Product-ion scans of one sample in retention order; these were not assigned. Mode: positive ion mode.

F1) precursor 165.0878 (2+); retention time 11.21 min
intense [> 40 %]: 118.079
moderate [10–40 %]: 89.068 / 100.056 / 165.088
faint [≤ 10 %]: 60.057 / 88.061 / 102.072

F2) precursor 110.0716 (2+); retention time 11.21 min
intense [> 40 %]: 92.017 / 110.072
moderate [10–40 %]: 83.061 / 93.045
faint [≤ 10 %]: 56.050

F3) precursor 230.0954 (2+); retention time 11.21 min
intense [> 40 %]: 60.082 / 127.033 / 186.106 / 230.096
moderate [10–40 %]: 68.050 / 69.058 / 70.066
faint [≤ 10 %]: 67.042 / 71.069 / 94.053 / 100.022 / 216.249

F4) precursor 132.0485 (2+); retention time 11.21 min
intense [> 40 %]: 90.056

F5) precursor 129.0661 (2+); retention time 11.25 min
intense [> 40 %]: 83.061
moderate [10–40 %]: 129.066
faint [≤ 10 %]: 56.050

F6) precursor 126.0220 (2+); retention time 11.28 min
intense [> 40 %]: 108.012 / 126.022
faint [≤ 10 %]: 108.996

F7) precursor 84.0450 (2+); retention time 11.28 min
intense [> 40 %]: 56.050 / 84.045

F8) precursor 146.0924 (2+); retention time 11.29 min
intense [> 40 %]: 86.061 / 87.045 / 146.092
moderate [10–40 %]: 60.056 / 104.071 / 128.082
faint [≤ 10 %]: 69.034 / 111.056 / 129.066

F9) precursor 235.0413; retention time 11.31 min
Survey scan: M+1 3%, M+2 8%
intense [> 40 %]: 110.027
moderate [10–40 %]: 92.017

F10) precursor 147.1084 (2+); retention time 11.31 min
intense [> 40 %]: 84.045 / 130.050
faint [≤ 10 %]: 56.050 / 101.071

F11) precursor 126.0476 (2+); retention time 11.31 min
intense [> 40 %]: 108.012
faint [≤ 10 %]: 108.996

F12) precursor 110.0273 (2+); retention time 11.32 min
intense [> 40 %]: 92.017 / 110.027
faint [≤ 10 %]: 83.061 / 93.045

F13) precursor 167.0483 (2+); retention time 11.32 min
intense [> 40 %]: 126.022
moderate [10–40 %]: 108.012

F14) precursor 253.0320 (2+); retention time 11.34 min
intense [> 40 %]: 126.022 / 128.018
faint [≤ 10 %]: 108.012 / 110.008

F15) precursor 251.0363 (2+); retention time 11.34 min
intense [> 40 %]: 126.022
faint [≤ 10 %]: 108.012

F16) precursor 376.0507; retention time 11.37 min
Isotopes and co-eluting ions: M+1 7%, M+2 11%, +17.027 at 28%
intense [> 40 %]: 126.022 / 251.037
faint [≤ 10 %]: 108.012

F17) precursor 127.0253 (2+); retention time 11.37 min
intense [> 40 %]: 109.016 / 127.026

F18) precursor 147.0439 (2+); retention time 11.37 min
intense [> 40 %]: 84.045 / 130.050
faint [≤ 10 %]: 56.050 / 101.071

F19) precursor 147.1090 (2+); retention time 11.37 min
intense [> 40 %]: 84.045 / 130.050
faint [≤ 10 %]: 56.050 / 101.071

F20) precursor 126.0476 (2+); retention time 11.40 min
intense [> 40 %]: 108.012
faint [≤ 10 %]: 108.996

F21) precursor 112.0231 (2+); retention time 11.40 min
intense [> 40 %]: 94.013 / 112.023
moderate [10–40 %]: 84.045 / 95.061
faint [≤ 10 %]: 62.658 / 71.538 / 76.697 / 92.016 / 104.653

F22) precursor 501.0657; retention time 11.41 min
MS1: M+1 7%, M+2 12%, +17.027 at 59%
intense [> 40 %]: 126.022 / 251.037 / 376.051
moderate [10–40 %]: 108.012
faint [≤ 10 %]: 501.065

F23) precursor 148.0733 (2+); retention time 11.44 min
intense [> 40 %]: 84.045 / 85.048 / 131.054
moderate [10–40 %]: 130.050
faint [≤ 10 %]: 56.050 / 57.054 / 102.055 / 102.075

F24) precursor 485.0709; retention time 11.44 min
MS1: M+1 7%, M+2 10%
intense [> 40 %]: 110.027 / 235.042
moderate [10–40 %]: 92.017 / 360.056
faint [≤ 10 %]: 126.022 / 251.036

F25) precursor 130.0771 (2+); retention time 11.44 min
intense [> 40 %]: 84.045
faint [≤ 10 %]: 56.050 / 85.029

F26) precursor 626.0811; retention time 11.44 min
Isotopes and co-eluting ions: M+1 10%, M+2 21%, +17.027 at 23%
intense [> 40 %]: 126.022 / 251.037 / 376.051 / 501.066
moderate [10–40 %]: 108.012

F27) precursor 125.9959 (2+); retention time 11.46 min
intense [> 40 %]: 108.012
faint [≤ 10 %]: 108.996

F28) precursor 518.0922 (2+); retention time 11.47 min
intense [> 40 %]: 126.022 / 251.037 / 376.051 / 501.068
moderate [10–40 %]: 108.012
faint [≤ 10 %]: 61.779 / 69.880 / 226.186 / 258.365 / 352.781 / 461.620

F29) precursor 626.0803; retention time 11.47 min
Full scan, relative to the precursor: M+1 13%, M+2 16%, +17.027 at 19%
intense [> 40 %]: 126.022 / 251.037 / 501.067
moderate [10–40 %]: 108.012 / 376.051

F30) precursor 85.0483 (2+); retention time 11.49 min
intense [> 40 %]: 57.054 / 85.048
faint [≤ 10 %]: 56.050 / 64.732

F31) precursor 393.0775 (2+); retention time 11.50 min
intense [> 40 %]: 126.022 / 215.572 / 215.597 / 251.036
moderate [10–40 %]: 57.353 / 62.528 / 101.558 / 151.401 / 162.439 / 620.446

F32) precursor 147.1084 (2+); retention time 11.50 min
intense [> 40 %]: 84.045 / 130.050
faint [≤ 10 %]: 56.050 / 101.071

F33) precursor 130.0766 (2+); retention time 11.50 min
intense [> 40 %]: 84.045
faint [≤ 10 %]: 56.050 / 85.029

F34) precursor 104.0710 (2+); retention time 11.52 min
intense [> 40 %]: 87.045
moderate [10–40 %]: 69.034 / 86.061
faint [≤ 10 %]: 104.071

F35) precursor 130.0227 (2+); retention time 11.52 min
intense [> 40 %]: 84.045
faint [≤ 10 %]: 56.050 / 85.029

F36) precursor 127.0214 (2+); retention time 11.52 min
intense [> 40 %]: 109.016
moderate [10–40 %]: 85.051 / 109.009
faint [≤ 10 %]: 63.371 / 90.202 / 133.837

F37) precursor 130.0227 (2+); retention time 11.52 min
intense [> 40 %]: 84.045
faint [≤ 10 %]: 56.050 / 85.029

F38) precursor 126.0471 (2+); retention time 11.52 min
intense [> 40 %]: 108.012
faint [≤ 10 %]: 108.996

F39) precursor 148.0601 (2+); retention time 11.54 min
intense [> 40 %]: 84.045
moderate [10–40 %]: 85.048 / 102.055 / 130.050 / 131.054
faint [≤ 10 %]: 56.050 / 148.061

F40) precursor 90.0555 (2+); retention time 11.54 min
intense [> 40 %]: 72.045 / 72.081 / 90.056
moderate [10–40 %]: 60.861 / 67.973 / 70.066 / 72.898 / 102.082

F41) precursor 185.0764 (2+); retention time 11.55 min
intense [> 40 %]: 185.077
moderate [10–40 %]: 87.100 / 98.985 / 125.000
faint [≤ 10 %]: 60.082 / 61.085 / 71.074 / 72.077 / 86.097 / 126.004

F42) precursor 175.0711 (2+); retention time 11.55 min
intense [> 40 %]: 84.045 / 157.061 / 175.071
moderate [10–40 %]: 56.050 / 68.050 / 83.061 / 111.056 / 129.066 / 130.050
faint [≤ 10 %]: 102.055 / 114.055 / 139.050

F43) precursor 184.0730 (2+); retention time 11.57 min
intense [> 40 %]: 184.073
moderate [10–40 %]: 86.097 / 98.985 / 125.000
faint [≤ 10 %]: 60.082 / 71.074 / 104.107

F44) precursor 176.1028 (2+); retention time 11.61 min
intense [> 40 %]: 176.103
moderate [10–40 %]: 71.050 / 88.040 / 130.098 / 134.045
faint [≤ 10 %]: 60.056 / 70.029 / 70.066 / 74.024 / 116.035 / 117.055 / 130.050 / 134.081 / 158.045 / 159.077

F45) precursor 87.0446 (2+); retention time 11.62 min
intense [> 40 %]: 87.045
moderate [10–40 %]: 70.038
faint [≤ 10 %]: 69.034 / 69.054 / 70.029

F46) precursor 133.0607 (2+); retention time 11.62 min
intense [> 40 %]: 74.024 / 87.056
moderate [10–40 %]: 88.040 / 90.056 / 91.059 / 116.035 / 133.061

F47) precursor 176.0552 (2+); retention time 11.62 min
intense [> 40 %]: 71.050 / 88.040 / 130.098 / 134.045
moderate [10–40 %]: 60.056 / 70.066 / 74.024 / 116.034 / 117.055 / 134.081
faint [≤ 10 %]: 70.029 / 130.050 / 158.045 / 159.076

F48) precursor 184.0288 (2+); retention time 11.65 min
intense [> 40 %]: 86.097 / 98.985 / 125.000
moderate [10–40 %]: 60.082 / 71.074
faint [≤ 10 %]: 56.050 / 104.107

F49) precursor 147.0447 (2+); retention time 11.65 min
intense [> 40 %]: 84.045 / 130.050
faint [≤ 10 %]: 56.050 / 101.071

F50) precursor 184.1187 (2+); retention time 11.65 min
intense [> 40 %]: 86.097 / 125.000
moderate [10–40 %]: 60.082 / 71.074 / 98.985

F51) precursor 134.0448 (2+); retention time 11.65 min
intense [> 40 %]: 74.024 / 88.040
faint [≤ 10 %]: 70.029 / 116.035 / 134.045

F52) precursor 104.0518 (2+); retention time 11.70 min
intense [> 40 %]: 87.045
moderate [10–40 %]: 69.034 / 86.061

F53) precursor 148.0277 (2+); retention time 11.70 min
intense [> 40 %]: 84.045
moderate [10–40 %]: 102.055 / 130.050
faint [≤ 10 %]: 56.050

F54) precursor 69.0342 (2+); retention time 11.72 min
intense [> 40 %]: 69.034
faint [≤ 10 %]: 50.643 / 53.003 / 53.998 / 74.241

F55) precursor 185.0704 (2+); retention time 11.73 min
intense [> 40 %]: 87.100 / 98.985
moderate [10–40 %]: 60.082 / 61.085 / 72.077 / 125.000 / 126.003
faint [≤ 10 %]: 71.074 / 86.097

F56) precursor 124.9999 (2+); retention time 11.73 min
intense [> 40 %]: 98.985 / 125.000

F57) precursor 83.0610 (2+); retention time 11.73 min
intense [> 40 %]: 59.087 / 69.119 / 83.061 / 88.359 / 102.692

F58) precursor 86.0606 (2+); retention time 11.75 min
intense [> 40 %]: 69.034 / 86.061
faint [≤ 10 %]: 68.050

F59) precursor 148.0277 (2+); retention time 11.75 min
intense [> 40 %]: 84.045
moderate [10–40 %]: 102.055 / 130.050
faint [≤ 10 %]: 56.050

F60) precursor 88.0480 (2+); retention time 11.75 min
intense [> 40 %]: 88.048
moderate [10–40 %]: 71.039
faint [≤ 10 %]: 51.621 / 63.331 / 65.162 / 68.991 / 70.029 / 70.066

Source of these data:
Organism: Mus musculus
Mass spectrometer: Thermo Q Exactive HF hybrid Orbitrap
Preparation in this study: Retinas (six pooled per replicate) bead-homogenized, extracted with 80% methanol, dried, reconstituted in water; HILIC (SeQuant ZIC-pHILIC) LC-MS/MS on Q Exactive HF Orbitrap.
Material: Retina
Extract: 80% methanol
Method: HILIC; SeQuant ZIC-pHILIC (150 x 2.1mm, 5um)
Health: hyperglycemia-associated retinopathy (phase I ROP model)
Strain: C57BL/6J
Time: postnatal day 10
Treatment: streptozotocin 50 mg/kg/day i.p. P1-P9
Project: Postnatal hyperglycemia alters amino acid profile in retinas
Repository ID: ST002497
